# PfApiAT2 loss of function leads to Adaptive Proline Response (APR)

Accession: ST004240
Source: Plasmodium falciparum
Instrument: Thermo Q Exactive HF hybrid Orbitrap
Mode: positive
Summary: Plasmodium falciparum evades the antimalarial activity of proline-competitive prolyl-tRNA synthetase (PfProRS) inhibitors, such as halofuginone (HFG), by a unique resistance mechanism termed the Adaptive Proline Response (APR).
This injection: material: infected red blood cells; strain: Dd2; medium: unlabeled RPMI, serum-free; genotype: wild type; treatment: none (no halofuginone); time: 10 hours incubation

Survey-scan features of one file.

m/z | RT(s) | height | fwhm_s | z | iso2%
214.089 | 23 | 8.2e7 | 2 | 1 | 4
158.027 | 23 | 1.2e7 | 2 | 1 | 4
186.221 | 23 | 6.0e6 | 1 | - | -
141.000 | 23 | 3.5e6 | 2 | - | -
74.096 | 23 | 1.1e8 | 4 | 1 | -
102.128 | 23 | 2.5e7 | 3 | 1 | -
102.128 | 26 | 2.0e7 | 5 | 1 | -
74.096 | 26 | 8.0e7 | 3 | - | -
74.096 | 30 | 6.9e7 | 4 | - | -
74.096 | 33 | 5.4e7 | 3 | - | -
102.128 | 36 | 1.2e7 | 4 | - | -
74.096 | 36 | 4.5e7 | 3 | - | -
74.096 | 38 | 4.3e7 | 1 | 1 | -
74.096 | 40 | 3.8e7 | 4 | - | -
102.128 | 41 | 9.4e6 | 9 | 1 | -
74.096 | 43 | 3.4e7 | 1 | 1 | -
74.096 | 44 | 3.2e7 | 3 | - | -
74.096 | 47 | 3.1e7 | 5 | - | -
102.128 | 50 | 5.6e6 | 5 | - | -
102.128 | 56 | 4.6e6 | 2 | - | -
74.096 | 59 | 1.7e7 | 2 | - | -
74.096 | 62 | 1.5e7 | 2 | - | -
74.096 | 65 | 1.5e7 | 1 | - | -
74.096 | 65 | 1.3e7 | 9 | - | -
355.063 | 71 | 3.4e6 | 9 | 1 | 4
158.027 | 72 | 3.8e6 | 39 | - | -
74.096 | 77 | 8.6e6 | 2 | - | -
74.096 | 78 | 6.4e6 | 1 | - | -
186.222 | 81 | 6.3e6 | 63 | 1 | -
124.087 | 88 | 5.0e6 | 71 | - | -
662.571 | 98 | 8.1e6 | 4 | 1 | 27
686.570 | 98 | 7.4e6 | 4 | 1 | -
640.585 | 98 | 5.2e6 | 4 | 1 | 9
688.585 | 98 | 4.2e6 | 4 | 1 | 16
603.534 | 98 | 4.0e6 | 5 | 1 | -
684.554 | 98 | 3.1e6 | 5 | - | -
577.518 | 98 | 3.1e6 | 5 | - | -
638.571 | 98 | 2.6e7 | 4 | 1 | -
660.555 | 98 | 1.7e7 | 5 | 1 | -
341.304 | 98 | 4.5e6 | 5 | - | -
636.555 | 99 | 2.3e7 | 4 | 1 | -
663.453 | 99 | 1.9e7 | 4 | 1 | 11
643.527 | 99 | 3.6e6 | 5 | 1 | -
339.289 | 99 | 2.3e7 | 4 | 1 | 2
634.540 | 99 | 1.7e7 | 4 | 1 | -
612.555 | 99 | 1.1e7 | 4 | 1 | 9
313.273 | 99 | 9.8e6 | 4 | 1 | -
658.540 | 99 | 8.6e6 | 4 | 1 | -
610.539 | 99 | 8.5e6 | 4 | 1 | -
632.524 | 99 | 5.7e6 | 4 | 1 | -
337.273 | 99 | 4.9e6 | 4 | 1 | 4
617.512 | 99 | 3.5e6 | 4 | 1 | -
608.525 | 99 | 3.1e6 | 4 | 1 | -
637.304 | 100 | 1.5e7 | 4 | 1 | 8
654.331 | 101 | 1.2e7 | 4 | 1 | 8
504.323 | 102 | 8.0e7 | 4 | 1 | 6
532.355 | 102 | 2.7e7 | 4 | 1 | 6
391.283 | 102 | 1.3e7 | 5 | 1 | 4
149.023 | 102 | 6.3e6 | 6 | - | -
487.297 | 103 | 3.4e7 | 4 | 1 | 5
383.330 | 104 | 5.9e6 | 7 | 1 | 4
163.075 | 106 | 3.6e6 | 3 | 1 | -
531.408 | 107 | 2.1e7 | 3 | 1 | 4
447.383 | 107 | 9.7e6 | 4 | 1 | 5
502.410 | 107 | 8.1e6 | 6 | 1 | 5
528.426 | 107 | 5.1e6 | 6 | 1 | -
553.390 | 107 | 4.8e6 | 3 | 1 | -
229.143 | 107 | 4.1e6 | 4 | 1 | -
467.372 | 107 | 3.2e6 | 4 | 1 | 4
530.442 | 107 | 3.2e6 | 7 | 1 | -
448.305 | 108 | 9.3e6 | 4 | 1 | 5
610.539 | 108 | 3.4e6 | 5 | 1 | -
431.278 | 108 | 3.2e6 | 5 | 1 | 5
369.351 | 109 | 6.6e7 | 2 | 1 | 4
339.289 | 109 | 1.1e7 | 4 | 1 | 2
453.260 | 109 | 9.0e6 | 4 | 1 | 5
638.571 | 109 | 8.3e6 | 4 | 1 | -
612.555 | 109 | 7.5e6 | 4 | 1 | 10
646.612 | 112 | 3.5e6 | 3 | 1 | -
267.172 | 113 | 5.0e6 | 3 | 1 | -
401.341 | 114 | 1.0e7 | 3 | 1 | 5
641.260 | 114 | 3.4e6 | 4 | 1 | 10
399.250 | 116 | 6.2e6 | 3 | 1 | 4
366.372 | 117 | 7.3e6 | 2 | 1 | 2
338.341 | 117 | 5.0e8 | 3 | 1 | 3
675.674 | 117 | 3.8e7 | 3 | 1 | 13
321.315 | 117 | 4.5e6 | 3 | 1 | -
360.323 | 117 | 1.4e7 | 3 | 1 | 3
228.195 | 118 | 1.1e7 | 4 | 1 | -
226.180 | 118 | 8.2e6 | 4 | 1 | -
244.190 | 118 | 6.5e6 | 3 | 1 | -
336.325 | 119 | 1.1e7 | 8 | 1 | -
310.310 | 120 | 1.8e7 | 3 | 1 | 2
124.087 | 120 | 4.7e6 | 28 | - | -
354.336 | 121 | 1.4e7 | 3 | 1 | 3
352.320 | 122 | 2.1e7 | 3 | 1 | -
158.154 | 122 | 7.8e6 | 2 | 1 | -
355.063 | 123 | 3.9e7 | 3 | 1 | 4
255.112 | 123 | 3.8e6 | 3 | 1 | -
250.177 | 124 | 3.2e6 | 2 | 1 | -
315.133 | 124 | 3.8e6 | 3 | 1 | -
228.195 | 124 | 3.3e8 | 2 | 1 | 1
211.169 | 124 | 2.9e7 | 2 | 1 | 1
193.159 | 124 | 2.9e7 | 2 | 1 | 1
256.227 | 124 | 1.6e7 | 3 | 1 | -
175.148 | 124 | 1.6e7 | 2 | 1 | -
197.153 | 124 | 5.9e6 | 2 | 1 | 4
179.143 | 124 | 5.0e6 | 2 | 1 | -
161.132 | 124 | 3.4e6 | 2 | 1 | -
372.346 | 124 | 3.1e6 | 2 | 1 | -
672.410 | 124 | 3.1e6 | 2 | 1 | 13
214.180 | 124 | 5.1e7 | 2 | 1 | 1
226.180 | 124 | 4.4e7 | 2 | 1 | 4
244.190 | 124 | 2.2e7 | 2 | 1 | -
301.118 | 124 | 6.4e6 | 2 | 1 | -
200.164 | 124 | 4.9e6 | 3 | 1 | -
109.101 | 124 | 4.2e6 | 2 | 1 | -
254.211 | 124 | 3.6e6 | 2 | 1 | -
216.195 | 125 | 1.7e7 | 3 | 1 | -
328.320 | 125 | 6.3e6 | 2 | 1 | -
198.185 | 125 | 6.0e6 | 3 | 1 | -
326.305 | 125 | 3.5e6 | 3 | 1 | -
300.289 | 125 | 3.2e6 | 2 | 1 | -
242.211 | 125 | 1.0e7 | 2 | 1 | -
599.503 | 125 | 3.3e6 | 3 | - | -
625.518 | 125 | 3.2e6 | 3 | 1 | -
603.534 | 126 | 1.1e7 | 3 | 1 | -
601.519 | 126 | 6.3e6 | 3 | 1 | -
338.341 | 126 | 2.1e7 | 7 | 1 | -
577.518 | 126 | 7.6e6 | 4 | 1 | 9
339.288 | 126 | 3.5e6 | 12 | 1 | -
575.503 | 126 | 3.1e6 | 5 | 1 | -
158.027 | 127 | 7.0e6 | 8 | - | -
334.310 | 128 | 9.7e7 | 7 | 1 | 3
186.221 | 130 | 9.3e7 | 7 | 1 | 1
202.216 | 130 | 4.0e6 | 8 | 1 | -
74.096 | 134 | 4.2e6 | 5 | - | -
74.096 | 136 | 4.8e6 | 3 | - | -
158.027 | 139 | 3.6e6 | 2 | - | -
74.096 | 140 | 4.7e6 | 3 | - | -
158.027 | 140 | 3.3e6 | 1 | - | -
124.087 | 142 | 5.9e6 | 15 | 1 | -
74.096 | 142 | 4.2e6 | 3 | - | -
158.027 | 143 | 3.8e6 | 2 | - | -
228.195 | 144 | 4.0e7 | 9 | 1 | -
211.169 | 144 | 3.4e6 | 9 | 1 | -
226.180 | 145 | 4.3e6 | 9 | 1 | 8
214.180 | 146 | 9.0e6 | 9 | 1 | -
158.027 | 146 | 3.5e6 | 1 | - | -
74.096 | 151 | 3.2e6 | 2 | - | -
216.195 | 156 | 4.6e6 | 15 | 1 | -
616.175 | 167 | 8.1e7 | 19 | 1 | 8
614.180 | 167 | 5.2e6 | 17 | 1 | -
158.027 | 168 | 4.3e6 | 37 | - | -
669.179 | 169 | 3.3e7 | 20 | 1 | 34
652.152 | 169 | 1.0e7 | 20 | 1 | 32
124.087 | 176 | 4.1e6 | 2 | - | -
124.087 | 183 | 5.4e6 | 27 | - | -
192.051 | 192 | 3.8e6 | 16 | - | -
113.035 | 202 | 6.9e6 | 21 | 1 | 1
158.027 | 204 | 4.5e6 | 29 | - | -
355.063 | 211 | 6.0e6 | 24 | - | -
158.027 | 216 | 4.5e6 | 4 | - | -
80.049 | 217 | 8.3e6 | 2 | - | -
80.049 | 218 | 9.4e6 | 1 | 1 | -
158.027 | 218 | 4.4e6 | 2 | - | -
158.027 | 219 | 4.5e6 | 3 | - | -
80.049 | 221 | 1.1e7 | 3 | 1 | -
158.027 | 226 | 4.4e6 | 2 | - | -
158.027 | 228 | 4.5e6 | 2 | - | -
80.049 | 229 | 5.9e6 | 3 | - | -
158.027 | 229 | 4.7e6 | 1 | - | -
616.175 | 242 | 3.6e6 | 2 | 1 | 7
108.081 | 245 | 3.1e6 | 2 | - | -
158.027 | 247 | 5.5e6 | 21 | - | -
108.081 | 249 | 3.6e6 | 2 | 1 | -
108.081 | 255 | 3.7e6 | 3 | - | -
108.081 | 257 | 3.2e6 | 2 | - | -
74.096 | 260 | 3.1e6 | 3 | - | -
74.096 | 265 | 3.2e6 | 6 | - | -
108.081 | 266 | 4.0e6 | 3 | - | -
616.175 | 266 | 3.6e6 | 24 | 1 | -
108.081 | 269 | 4.2e6 | 7 | - | -
74.096 | 269 | 4.2e6 | 6 | - | -
158.027 | 271 | 6.8e6 | 22 | - | -
215.093 | 272 | 5.4e6 | 298 | - | -
74.096 | 274 | 3.2e6 | 3 | - | -
74.096 | 276 | 3.1e6 | 2 | - | -
158.027 | 277 | 7.9e6 | 13 | 1 | -
108.081 | 278 | 4.5e6 | 4 | - | -
74.096 | 278 | 3.5e6 | 4 | - | -
108.081 | 278 | 4.0e6 | 1 | - | -
334.310 | 279 | 4.1e8 | 9 | 1 | 3
332.331 | 281 | 1.1e7 | 2 | 1 | -
304.299 | 282 | 6.7e6 | 2 | 1 | -
108.081 | 282 | 4.7e6 | 5 | - | -
186.214 | 282 | 4.2e6 | 2 | - | -
186.222 | 284 | 7.1e8 | 6 | 1 | 1
202.216 | 284 | 1.9e7 | 6 | 1 | -
300.289 | 285 | 3.5e6 | 3 | 1 | -
